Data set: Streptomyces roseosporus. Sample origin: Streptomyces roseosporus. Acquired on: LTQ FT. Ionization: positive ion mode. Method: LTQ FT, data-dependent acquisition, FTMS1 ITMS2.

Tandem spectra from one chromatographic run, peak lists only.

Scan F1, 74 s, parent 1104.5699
1087.5920|0.17
1086.5565|0.57
1085.5393|0.60
1075.5090|0.16
1069.5466|0.12
1068.5441|0.27
1067.4835|0.09
903.3328|0.14
894.4275|1.00
889.5302|0.12
888.3914|0.22
876.4325|0.20
865.3180|0.34
858.4084|0.17
789.2958|0.17
743.4730|0.13
714.4077|0.16
631.3778|0.12

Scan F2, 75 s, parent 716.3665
699.3842|0.39
698.4187|1.00
697.4702|0.50
696.4911|0.72
687.4234|0.07
686.4368|0.20
681.4037|0.08
680.5734|0.08
669.4231|0.10
668.4464|0.25
667.6041|0.11
666.4518|0.19
628.3910|0.10
627.4282|0.29
626.5927|0.21
625.4976|0.39
477.3649|0.08
475.4157|0.08

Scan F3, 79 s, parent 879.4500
862.4963|0.19
861.4884|0.64
860.4989|1.00
859.4711|0.55
851.5159|0.09
850.5240|0.23
849.4740|0.28
848.4744|0.23
847.4698|0.11
835.5677|0.11
834.5499|0.26
831.4817|0.15
830.4681|0.33
829.5205|0.24
607.3934|0.14
606.3674|0.40
534.3833|0.19
295.2012|0.22

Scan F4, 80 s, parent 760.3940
752.1852|0.06
745.3822|0.03
744.4298|0.15
743.3818|1.00
733.4078|0.03
726.5397|0.05
725.4600|0.12
718.4874|0.04
717.4443|0.05
716.6764|0.03
688.4681|0.05
686.2585|0.30
672.3491|0.17
648.4673|0.03
585.2990|0.07
544.3542|0.05
457.4323|0.12
372.3320|0.03

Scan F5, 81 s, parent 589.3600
580.0496|0.16
579.1361|0.41
574.5280|0.06
573.7069|0.07
572.3036|0.18
571.2951|0.41
570.3246|0.27
544.2247|0.06
470.4789|0.08
457.2500|0.10
454.9962|0.16
439.3857|0.57
430.2871|0.47
426.2558|0.13
408.2912|0.27
404.2888|0.09
310.1807|0.09
280.2427|1.00

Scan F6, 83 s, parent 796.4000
780.5703|0.12
779.4298|0.50
778.4635|0.47
777.4781|0.16
753.4678|0.22
752.4419|0.42
739.4799|0.21
721.4125|0.15
694.4244|0.12
693.4252|0.30
621.4907|0.41
620.3392|1.00
612.3885|0.16
549.4135|0.15
548.4077|0.42
523.4314|0.13
506.3432|0.13
505.3231|0.13

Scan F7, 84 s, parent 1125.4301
1123.7600|1.00
1108.8567|0.05
1107.7131|0.12
1106.5813|0.19
1105.5603|0.16
1101.9880|0.04
1091.9895|0.05
1088.6335|0.05
1084.8545|0.09
1083.7780|0.54
1080.5807|0.05
1079.7787|0.04
1041.7423|0.05
913.3917|0.07
899.4440|0.09
898.6548|0.04
887.4208|0.09
858.4109|0.07

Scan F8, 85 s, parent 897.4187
895.6843|0.12
880.4274|0.31
879.4996|0.41
878.4811|0.73
877.4808|1.00
862.4132|0.14
861.3970|0.13
860.4369|0.32
859.4194|0.43
853.5078|0.14
852.4945|0.18
851.4656|0.20
807.4187|0.10
744.4674|0.12
711.4442|0.23
681.3082|0.09
680.2618|0.13
623.3059|0.19

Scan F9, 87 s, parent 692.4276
683.1521|0.19
682.0954|0.33
675.3980|0.39
674.3779|0.92
673.3016|1.00
656.3119|0.13
655.3341|0.14
649.3977|0.14
648.3778|0.14
647.3987|0.23
603.3535|0.24
602.3158|0.13
593.2491|0.20
592.2969|0.13
576.3301|0.13
560.3018|0.11
502.3222|0.31
389.2238|0.12

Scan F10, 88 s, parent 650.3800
641.1664|0.20
640.1308|0.31
633.4142|0.20
632.3490|1.00
631.3400|0.54
614.3701|0.11
606.3234|0.11
605.4244|0.09
604.5246|0.09
602.4844|0.10
567.4397|0.10
561.3849|0.34
560.1550|0.14
545.2334|0.09
519.2959|0.37
438.1287|0.15
404.1687|0.21
380.1460|0.09

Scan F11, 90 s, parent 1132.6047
1120.5582|0.14
1119.5774|0.30
1118.5807|0.28
1101.5258|0.17
1100.5522|0.14
1047.4576|0.10
919.4200|0.11
913.4362|0.22
912.4215|0.35
900.4149|0.22
899.4442|1.00
898.4877|0.79
897.6644|0.14
833.3804|0.21
832.4039|0.44
818.4526|0.11
805.3864|0.20
804.3348|0.34

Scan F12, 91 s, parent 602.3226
593.6700|0.17
592.9152|0.19
592.0997|0.45
585.3000|0.38
584.3660|0.97
583.3409|0.75
557.4100|0.24
556.4138|0.18
482.9327|0.40
481.9194|0.30
474.9775|0.38
471.3149|0.20
470.2318|0.18
469.2178|0.52
467.6551|0.27
355.2499|0.29
248.0638|1.00
231.1380|0.17

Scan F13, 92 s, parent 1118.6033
1102.5626|0.59
1101.5576|1.00
1100.5917|0.44
1090.5658|0.25
1089.5437|0.14
1084.5814|0.50
1083.5914|0.72
1082.5880|0.28
1074.6262|0.13
1073.5787|0.13
896.4407|0.25
895.4457|0.83
894.4611|0.70
877.4683|0.20
876.4397|0.15
859.4370|0.17
744.5062|0.16
743.4672|0.22

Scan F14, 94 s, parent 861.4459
859.6171|0.12
857.6324|0.05
842.4468|0.07
841.5203|1.00
840.6288|0.23
839.8014|0.03
832.5145|0.04
831.4232|0.41
829.4854|0.06
823.4731|0.08
814.4933|0.04
813.5104|0.09
812.5934|0.03
811.4802|0.33
769.4674|0.03
740.5914|0.04
647.3361|0.06
564.3657|0.04

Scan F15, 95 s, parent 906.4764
904.6466|0.21
889.5363|0.26
888.4948|0.36
887.4679|0.32
886.4753|0.17
877.5431|0.05
862.5596|0.31
861.6816|0.05
844.5553|0.07
744.3538|0.07
743.3593|1.00
735.3499|0.06
707.5251|0.08
634.4230|0.43
581.3484|0.09
562.4127|0.23
410.3073|0.06
295.1945|0.23

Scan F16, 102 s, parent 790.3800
773.3905|0.08
772.3300|0.49
771.3700|0.82
714.3534|0.25
701.3241|0.12
700.3257|1.00
683.2878|0.11
682.3602|0.15
629.2600|0.11
613.2725|0.09
612.2374|0.26
604.2998|0.72
551.2921|0.25
515.3154|0.10
461.2373|0.16
444.2280|0.10
427.1498|0.11
329.1745|0.08

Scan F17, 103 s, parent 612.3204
603.0853|0.17
602.2477|0.14
595.2894|0.23
594.3241|1.00
593.3672|0.75
583.4274|0.08
576.3676|0.12
568.4357|0.12
567.3748|0.13
541.3351|0.24
540.5464|0.10
523.3483|0.11
496.3570|0.10
492.5966|0.10
483.4038|0.11
480.2906|0.08
479.3328|0.07
383.2556|0.18

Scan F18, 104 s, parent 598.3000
589.1221|0.15
588.2089|0.16
581.3630|0.23
580.3118|1.00
579.3358|0.89
569.3915|0.11
562.3154|0.19
561.3849|0.11
554.4066|0.12
553.4023|0.18
493.2463|0.09
484.3233|0.09
478.4783|0.10
477.4294|0.09
470.5748|0.10
465.6774|0.19
397.2672|0.19
369.2655|0.13

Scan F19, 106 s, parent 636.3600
627.1075|0.19
626.0936|0.30
619.3599|0.16
618.3193|1.00
617.2963|0.54
592.3674|0.12
591.3831|0.13
590.3967|0.15
553.4052|0.11
531.2720|0.11
519.3414|0.19
505.2983|0.72
487.2415|0.10
438.0690|0.22
404.2605|0.15
390.1998|0.46
380.1966|0.11
229.0407|0.11

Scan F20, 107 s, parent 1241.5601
1239.8934|0.34
1224.6250|0.14
1223.5723|0.86
1222.6125|1.00
1221.6250|0.57
1205.6016|0.19
1204.6104|0.23
1200.8821|0.17
1199.8885|0.44
1196.6930|0.12
1195.9735|0.16
1154.5959|0.16
1062.2814|0.22
1054.5701|0.12
1003.4564|0.13
1002.4442|0.80
1001.4816|0.27
988.4800|0.23

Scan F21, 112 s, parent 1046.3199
1029.6061|0.04
1028.4836|0.13
1027.5625|0.13
1024.1292|0.05
1003.6990|0.04
1002.8131|0.03
1000.8541|0.03
980.5746|0.03
964.4097|0.03
959.4548|0.03
948.3379|0.07
931.4871|0.03
929.2878|0.02
884.4226|0.03
868.4022|1.00
861.4231|0.06
850.5129|0.05
831.4171|0.03

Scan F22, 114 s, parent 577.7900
569.1410|0.10
568.5329|0.03
567.7148|0.03
564.1042|0.02
563.2113|0.03
560.4606|0.09
559.5615|0.14
558.3945|0.03
555.5372|0.04
554.7893|0.02
465.7120|0.03
458.8693|1.00
457.5508|0.03
449.9633|0.07
444.4526|0.03
436.3995|0.02

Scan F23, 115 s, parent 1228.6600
1226.8577|0.15
1211.5935|0.21
1210.5670|0.69
1209.5804|1.00
1208.5614|0.68
1191.5778|0.16
1182.5049|0.15
1049.2562|0.21
1011.4609|0.19
989.4470|0.20
988.4764|0.49
975.4337|0.15
974.3823|0.19
960.4656|0.16
924.2311|0.36
825.3164|0.41
807.3546|0.26
685.2467|0.32

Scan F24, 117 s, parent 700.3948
685.4351|0.06
684.4524|0.26
683.4904|0.73
682.5038|1.00
671.5038|0.04
670.4634|0.06
664.4825|0.05
654.4802|0.07
653.5048|0.20
652.5037|0.29
613.4518|0.10
612.4640|0.33
611.4303|0.51
594.4470|0.04
593.4501|0.06
462.4093|0.08
461.3952|0.17
403.2463|0.04

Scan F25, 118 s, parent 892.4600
890.6226|0.33
875.4885|0.42
874.5076|0.60
873.4633|1.00
872.5052|0.59
863.5537|0.24
862.5947|0.23
861.5093|0.12
851.6497|0.14
848.5028|0.34
844.4700|0.12
843.4773|0.24
842.5878|0.18
729.4053|0.14
693.4460|0.15
620.3590|0.65
548.3859|0.34
295.2004|0.28

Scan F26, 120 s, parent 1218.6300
1201.5270|0.37
1200.5826|0.53
1199.5737|0.91
1198.6379|1.00
1185.6379|0.14
1181.6163|0.19
1180.6145|0.24
1174.7712|0.13
1173.6040|0.24
1172.5901|0.21
1154.6075|0.13
1134.7086|0.13
1132.5536|0.16
1127.4414|0.23
978.4972|0.25
977.7750|0.13
964.3744|0.30
950.4868|0.14

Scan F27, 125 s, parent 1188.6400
1186.9576|0.17
1171.6477|0.33
1170.5508|0.58
1169.5032|1.00
1168.5502|0.46
1154.8602|0.20
1151.6145|0.31
1144.7528|0.25
1143.6797|0.21
1142.9532|0.18
1129.8384|0.18
1039.7209|0.17
1009.4893|0.18
949.4104|0.53
948.3005|0.39
936.6384|0.17
935.4476|0.20
934.4374|0.17

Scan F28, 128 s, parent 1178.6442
1162.6135|0.14
1161.6123|0.35
1160.6500|0.28
941.4590|0.21
940.4773|0.39
927.4269|0.51
926.4191|1.00
913.4253|0.24
912.4003|0.42
875.3954|0.12
874.3497|0.25
861.3682|0.13
860.3495|0.29
847.4178|0.16
846.3507|0.24
833.4373|0.15
832.4475|0.31
775.3561|0.12

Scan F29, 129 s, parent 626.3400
617.0795|0.17
616.1730|0.23
609.3383|0.25
608.3434|1.00
607.3668|0.73
590.2863|0.16
582.3984|0.12
581.3565|0.27
580.3478|0.16
555.3204|0.17
510.3703|0.23
497.3092|0.11
494.3425|0.09
493.3638|0.17
492.3478|0.46
491.3780|0.17
464.3370|0.11
440.3682|0.16

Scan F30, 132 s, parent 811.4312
796.4697|0.14
795.4475|0.49
794.4408|0.77
786.5725|0.24
785.5170|0.36
768.4451|0.49
767.4758|0.18
755.4191|0.20
741.4343|0.20
737.5565|0.17
709.4703|0.12
636.3726|1.00
635.4020|0.20
628.2892|0.12
627.3498|0.87
626.4097|0.28
564.4175|0.17
539.4011|0.14

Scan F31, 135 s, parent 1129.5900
1127.8872|0.78
1112.6584|0.20
1111.5815|0.73
1110.5792|0.87
1109.9348|0.17
1100.6210|0.12
1092.4122|0.16
1086.7990|0.31
1085.7977|1.00
1084.6827|0.17
1046.8619|0.13
982.6000|0.12
943.6329|0.20
891.4274|0.13
890.4559|0.69
877.4901|0.15
876.4259|0.17
858.4276|0.16

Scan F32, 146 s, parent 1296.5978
1282.6180|0.36
1281.6270|0.59
1280.6572|1.00
1263.5518|0.13
1262.5989|0.20
1255.5901|0.14
1254.6035|0.13
1245.5924|0.14
1244.5916|0.29
1209.5957|0.15
1120.4309|0.48
1071.4298|0.15
1026.1604|0.20
1025.1562|0.16
994.4337|0.13
848.3630|0.44
847.3770|0.33
846.3237|0.14

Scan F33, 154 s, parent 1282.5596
1265.5590|0.10
1264.6305|0.34
1263.5886|0.88
1262.6082|1.00
1252.5703|0.08
1245.5269|0.19
1244.5490|0.25
1237.6611|0.10
1227.6234|0.22
1226.5748|0.36
1196.6824|0.08
1166.5936|0.14
1118.6941|0.10
1051.3418|0.08
1043.4857|0.13
1042.4989|0.15
1034.6066|0.08
1033.5292|0.16

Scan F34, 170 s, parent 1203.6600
1201.9590|0.18
1193.1365|0.09
1185.5394|0.34
1184.5696|1.00
1183.5793|0.36
1174.7498|0.10
1170.9967|0.09
1167.6207|0.09
1166.6273|0.14
1158.5980|0.13
1113.5413|0.10
964.4481|0.26
963.4583|0.20
962.5598|0.08
950.4695|0.12
949.4713|0.11
936.3737|0.18
935.3911|0.09

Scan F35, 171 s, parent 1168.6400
1150.5607|0.29
1149.5710|0.68
1148.6354|0.52
1131.5925|0.19
1130.6292|0.17
930.4918|0.24
929.4553|0.84
928.5004|1.00
927.6149|0.41
916.4336|0.54
915.4434|0.33
914.4797|0.43
913.5027|0.25
901.4091|0.34
862.4088|0.42
848.4059|0.32
834.4469|0.37
820.4367|0.34

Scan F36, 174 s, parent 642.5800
633.5659|0.17
632.5935|0.45
625.3593|0.36
624.3840|0.98
623.4465|1.00
614.4243|0.11
606.2540|0.11
598.4088|0.17
597.4124|0.21
596.6326|0.15
553.2966|0.14
552.3698|0.11
526.3275|0.13
522.5907|0.11
514.1938|0.10
509.3731|0.13
508.5003|0.15
456.2610|0.35

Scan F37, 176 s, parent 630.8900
621.5122|0.34
620.6950|0.42
614.4702|0.12
613.3022|0.52
612.3217|1.00
611.4043|0.70
586.3434|0.18
516.3793|0.14
511.4157|0.14
503.8665|0.15
499.3059|0.13
497.2746|0.26
482.3286|0.13
479.4336|0.20
466.3752|0.19
446.3222|0.12
383.3031|0.18
248.0471|0.35

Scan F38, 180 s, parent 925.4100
908.4758|1.00
907.4373|0.69
906.4816|0.60
905.4518|0.45
894.6605|0.12
893.5947|0.12
890.3779|0.23
881.5538|0.13
880.5436|0.22
879.5172|0.21
862.5127|0.16
836.5508|0.13
823.4740|0.19
741.3578|0.20
740.4050|0.12
695.3881|0.11
622.3720|0.12
608.2991|0.28

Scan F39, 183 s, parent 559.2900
550.9147|0.16
550.1012|0.23
549.1577|0.39
543.6279|0.18
542.3270|0.25
541.3350|0.86
540.2935|1.00
530.3373|0.12
515.2987|0.14
514.2760|0.18
513.2921|0.13
443.2734|0.14
440.2241|0.15
439.3848|0.20
438.7705|0.32
428.3192|0.10
427.2965|0.18
425.2587|0.23

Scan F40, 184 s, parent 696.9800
688.0790|0.15
686.6199|0.26
680.4764|0.37
679.3453|0.75
678.3512|1.00
677.3857|0.74
668.4269|0.12
667.3891|0.12
660.2857|0.12
653.4172|0.16
652.4435|0.17
651.4271|0.22
650.4640|0.12
633.4230|0.11
623.3990|0.11
609.3928|0.18
607.3242|0.18
314.1276|0.12

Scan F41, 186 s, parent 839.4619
821.4585|0.56
820.7229|0.09
811.5375|0.05
803.4347|0.04
542.1536|0.14
471.1489|0.06
457.0529|0.22
439.2294|0.11
414.1637|1.00
383.1748|0.42
355.1824|0.14
311.2321|0.06
309.1743|0.07
298.2490|0.53
283.2377|0.02
280.2814|0.08

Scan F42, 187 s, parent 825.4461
807.4374|0.58
806.7014|0.09
797.5016|0.04
789.3894|0.03
542.1676|0.15
471.1476|0.06
443.0593|0.24
425.1883|0.12
415.1156|0.02
414.1715|1.00
383.1895|0.43
355.2022|0.13
311.2338|0.06
309.1865|0.07
298.2648|0.02
284.2537|0.44
266.2439|0.06

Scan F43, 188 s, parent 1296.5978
1278.6240|0.19
1277.5603|0.36
1276.5709|0.61
1260.6266|0.07
1259.5696|0.09
1258.5508|0.15
1242.6177|0.17
1241.6022|0.31
1240.5836|0.50
1211.6450|0.06
1210.4875|0.11
1133.5397|0.06
1132.5392|0.11
1118.4592|0.56
1056.4916|0.07
1024.1389|0.32
846.3552|1.00
661.4349|0.11

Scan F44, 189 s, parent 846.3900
829.4884|0.50
828.5280|0.07
827.4259|0.06
819.5120|0.21
801.4637|0.06
799.4426|0.17
757.3085|0.19
740.3010|0.15
686.3239|0.13
669.3324|0.15
668.6315|0.06
661.3198|1.00
572.3042|0.10
555.2393|0.10
518.3174|0.10
484.2095|0.08
429.3133|0.20
358.2467|0.09

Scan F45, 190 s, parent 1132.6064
1115.5552|0.10
1114.4725|0.30
1103.4923|0.10
1097.5315|0.11
1096.5372|0.17
1087.5901|0.03
1085.4559|0.04
917.4453|0.03
895.3770|0.04
894.4315|1.00
877.4281|0.08
876.4373|0.20
865.4333|0.04
859.4130|0.08
858.4440|0.19
743.4469|0.09
679.4111|0.04
660.4179|0.03

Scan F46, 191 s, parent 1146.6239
1129.5580|0.14
1128.6042|0.39
1127.7936|0.09
1117.5504|0.10
1111.5452|0.13
1110.6284|0.19
908.4257|0.42
895.4098|0.06
894.4279|1.00
891.4167|0.11
890.4161|0.13
877.4430|0.10
876.4059|0.21
859.4144|0.08
858.4167|0.21
749.4368|0.13
743.4653|0.09
511.1880|0.06

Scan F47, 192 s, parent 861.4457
844.5211|0.42
843.4918|1.00
834.5330|0.19
833.5710|0.38
832.7401|0.08
831.4967|0.08
826.5385|0.04
825.5541|0.07
816.5491|0.05
815.5400|0.08
814.5333|0.16
813.4839|0.35
742.5182|0.03
665.3740|0.04
647.3409|0.05
564.3062|0.06

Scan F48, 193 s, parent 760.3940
743.3405|0.04
742.3004|1.00
724.3567|0.03
685.3197|0.47
584.2153|0.11
406.2603|0.05
388.2151|0.03
355.1605|0.05

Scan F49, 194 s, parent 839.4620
823.4537|0.17
822.4468|0.99
821.7151|0.16
543.1832|0.15
542.1616|0.10
458.1211|0.24
457.0941|0.22
440.2644|0.12
439.2857|0.11
415.1532|0.89
414.1625|1.00
384.1648|0.38
383.1746|0.43
356.2201|0.10
355.1948|0.15
311.2277|0.08
299.2749|0.39
298.2477|0.60

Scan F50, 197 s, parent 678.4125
668.0831|0.04
662.4060|0.02
661.3585|0.08
660.4023|0.21
659.3445|0.12
650.2799|0.02
633.4207|0.03
590.2935|0.02
589.2383|1.00
571.4131|0.06
457.2511|0.03
298.2934|0.05
253.0456|0.11

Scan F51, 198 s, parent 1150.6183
1132.5800|0.19
1131.5883|0.21
1130.5692|0.33
1114.5262|0.12
1113.5358|0.14
1112.5403|0.13
933.4669|0.10
912.3732|1.00
910.4718|0.21
897.4625|0.10
896.4347|0.36
895.4543|0.19
894.4531|0.14
860.4656|0.08
846.3279|0.33
823.3154|0.11
818.4182|0.43
608.2971|0.10

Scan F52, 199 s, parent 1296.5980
1278.5862|0.03
1119.4674|0.12
1118.4694|0.26
1025.1273|0.09
1024.1122|0.63
847.3722|0.18
846.3893|1.00
661.3345|0.10

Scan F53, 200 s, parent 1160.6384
1143.5927|0.14
1142.6311|0.46
1141.7025|0.11
1131.5778|0.12
1125.5588|0.15
1124.6204|0.19
922.4828|0.07
908.4412|0.35
894.4338|1.00
891.4249|0.11
890.3805|0.12
877.4369|0.11
876.3981|0.22
859.3740|0.10
858.3895|0.23
763.3337|0.18
743.4069|0.10
511.2964|0.06

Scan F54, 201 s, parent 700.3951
683.4697|0.36
682.4190|1.00
670.5018|0.06
664.4469|0.04
653.4483|0.10
652.4438|0.27
629.3900|0.04
612.4335|0.15
611.3755|0.46
594.4367|0.02
593.4594|0.06
581.4255|0.03
479.3865|0.03
466.3749|0.03
462.3925|0.04
461.3650|0.14
403.2320|0.04
331.1821|0.02

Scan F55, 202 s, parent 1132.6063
1116.5782|0.11
1115.5754|0.22
1114.5836|0.24
1104.5431|0.05
1103.5005|0.07
1098.5896|0.09
1097.5446|0.17
1096.5360|0.12
896.4597|0.13
895.4413|0.42
894.4675|1.00
878.4860|0.05
877.4700|0.15
876.4392|0.17
860.4866|0.05
859.4744|0.12
858.5179|0.13
743.4996|0.09

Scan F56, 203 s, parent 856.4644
854.6583|0.06
839.4020|0.15
838.3932|1.00
837.3823|0.38
820.4807|0.05
819.3529|0.04
794.5420|0.05
742.4341|0.18
741.7097|0.07
724.2512|0.62
685.3258|0.71
670.4260|0.07
502.3041|0.34
484.2001|0.07
430.1133|0.11
415.2202|0.04
414.3084|0.07
298.2172|0.08

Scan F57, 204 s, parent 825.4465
809.4110|0.14
808.4359|1.00
807.6975|0.19
798.4861|0.07
543.1707|0.15
542.1660|0.10
444.1376|0.22
443.1107|0.23
426.2196|0.10
425.2126|0.11
415.1500|0.89
414.1546|0.89
384.1838|0.34
383.1842|0.38
356.2055|0.11
355.1942|0.14
285.2462|0.32
284.2418|0.50

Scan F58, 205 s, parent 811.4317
794.4250|0.15
793.4579|0.46
792.4240|0.47
767.4435|0.21
766.3956|0.44
754.4371|0.09
753.4601|0.20
735.3866|0.17
708.4787|0.11
707.4399|0.25
691.4496|0.09
635.4061|0.31
634.3567|1.00
626.3715|0.47
563.4243|0.10
562.4474|0.36
537.4111|0.16
520.3557|0.09

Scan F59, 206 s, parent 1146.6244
1130.5787|0.17
1129.5845|0.35
1128.5859|0.38
1112.5688|0.12
1111.5637|0.21
1110.5680|0.14
909.4833|0.18
908.4742|0.41
896.4691|0.12
895.4484|0.40
894.4453|1.00
891.4539|0.14
877.4766|0.14
876.4314|0.17
859.4602|0.13
858.4731|0.14
749.4141|0.15
743.4317|0.10

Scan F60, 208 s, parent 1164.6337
1146.5996|0.29
1145.5901|0.26
1144.5905|0.35
1128.5839|0.13
1127.5601|0.14
1126.6383|0.12
926.4198|1.00
912.4617|0.34
910.4359|0.15
908.4938|0.15
896.4587|0.33
895.4573|0.14
894.4646|0.11
860.3971|0.29
858.4009|0.10
846.3989|0.15
832.4161|0.23
818.4141|0.21
